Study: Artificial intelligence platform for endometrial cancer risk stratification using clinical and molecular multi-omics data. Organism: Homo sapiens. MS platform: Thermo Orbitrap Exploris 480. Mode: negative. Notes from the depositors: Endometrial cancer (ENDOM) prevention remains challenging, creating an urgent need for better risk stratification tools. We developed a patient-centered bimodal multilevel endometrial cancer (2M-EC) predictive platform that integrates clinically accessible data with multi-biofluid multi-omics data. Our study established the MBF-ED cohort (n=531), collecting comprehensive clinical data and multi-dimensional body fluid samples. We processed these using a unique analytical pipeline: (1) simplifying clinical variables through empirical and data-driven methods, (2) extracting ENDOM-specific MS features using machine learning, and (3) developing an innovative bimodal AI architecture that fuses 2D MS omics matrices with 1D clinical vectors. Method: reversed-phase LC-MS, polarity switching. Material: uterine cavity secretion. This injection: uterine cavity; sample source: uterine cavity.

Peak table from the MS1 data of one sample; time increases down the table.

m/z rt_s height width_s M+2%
528.787 41 1.1e6 3 -
470.829 41 1.0e6 3 -
228.813 41 1.0e6 2 -
482.695 41 9.9e5 2 -
337.867 41 9.8e5 7 -
484.693 41 9.5e5 2 -
432.806 41 9.0e5 3 -
546.758 41 8.6e5 3 -
214.836 41 8.4e5 2 -
454.855 41 8.1e5 3 -
335.870 41 8.1e5 7 -
194.986 41 8.1e5 7 -
424.737 41 7.9e5 2 -
498.669 41 7.8e5 4 -
248.885 41 7.2e5 4 -
474.823 41 7.0e5 3 -
272.908 41 6.7e5 3 -
255.007 41 6.6e5 9 -
250.843 41 6.5e5 4 -
411.799 41 6.4e5 7 -
395.825 41 6.1e5 8 -
251.033 41 6.0e5 4 -
628.761 41 5.8e5 3 -
542.651 41 5.7e5 3 -
252.858 41 5.5e5 2 -
214.018 41 5.1e5 3 -
409.802 41 4.7e5 8 -
353.841 41 3.7e5 4 -
170.043 42 3.8e6 3 -
200.054 42 3.0e6 3 -
227.065 42 2.6e6 3 -
355.842 42 1.8e6 8 -
277.911 42 1.6e6 6 -
131.983 42 1.4e6 4 -
381.883 42 1.2e6 3 -
131.046 42 1.1e6 7 -
379.886 42 1.0e6 3 -
197.940 42 9.3e5 7 -
403.930 42 6.6e5 3 -
163.991 42 6.5e5 3 -
